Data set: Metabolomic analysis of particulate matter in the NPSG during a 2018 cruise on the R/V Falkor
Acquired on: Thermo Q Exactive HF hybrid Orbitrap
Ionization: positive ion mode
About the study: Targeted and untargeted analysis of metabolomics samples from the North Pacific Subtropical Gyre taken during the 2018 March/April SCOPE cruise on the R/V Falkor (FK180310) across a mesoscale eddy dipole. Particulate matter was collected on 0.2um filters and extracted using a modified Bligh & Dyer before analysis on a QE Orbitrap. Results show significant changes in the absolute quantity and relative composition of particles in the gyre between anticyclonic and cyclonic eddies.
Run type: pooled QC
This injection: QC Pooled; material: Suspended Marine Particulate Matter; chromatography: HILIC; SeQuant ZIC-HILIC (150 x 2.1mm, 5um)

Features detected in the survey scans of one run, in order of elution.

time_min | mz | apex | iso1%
9.68 | 147.117 | 4.1e4 | -
9.68 | 179.054 | 4.0e4 | -
9.69 | 156.077 | 1.7e5 | -
9.69 | 414.981 | 4.6e4 | -
9.71 | 157.980 | 6.8e4 | -
9.71 | 143.011 | 5.8e4 | -
9.71 | 166.098 | 5.3e4 | -
9.71 | 196.097 | 5.0e4 | -
9.71 | 154.123 | 4.9e4 | -
9.71 | 85.065 | 4.3e4 | -
9.72 | 206.103 | 2.3e5 | -
9.72 | 201.039 | 1.7e5 | -
9.72 | 167.067 | 1.4e5 | -
9.72 | 239.985 | 1.3e5 | -
9.72 | 180.102 | 8.3e4 | -
9.72 | 182.078 | 5.3e4 | -
9.72 | 308.991 | 4.7e4 | -
9.72 | 106.038 | 4.6e4 | -
9.72 | 316.176 | 4.4e4 | -
9.72 | 251.164 | 4.1e4 | -
9.74 | 111.069 | 3.0e5 | -
9.74 | 125.045 | 2.9e5 | -
9.74 | 227.018 | 2.2e5 | -
9.74 | 241.019 | 2.2e5 | -
9.74 | 314.002 | 1.8e5 | -
9.74 | 314.998 | 1.6e5 | -
9.74 | 142.002 | 1.5e5 | -
9.74 | 250.129 | 1.1e5 | -
9.74 | 185.026 | 8.4e4 | -
9.74 | 242.139 | 5.5e4 | -
9.74 | 297.170 | 5.4e4 | -
9.74 | 269.175 | 4.9e4 | -
9.74 | 143.154 | 4.2e4 | -
9.75 | 189.076 | 4.8e4 | -
9.75 | 173.993 | 4.6e4 | -
9.75 | 294.155 | 4.6e4 | -
9.75 | 153.128 | 4.3e4 | -
9.77 | 203.092 | 6.0e4 | -
9.79 | 111.044 | 1.3e5 | -
9.79 | 114.956 | 6.3e4 | -
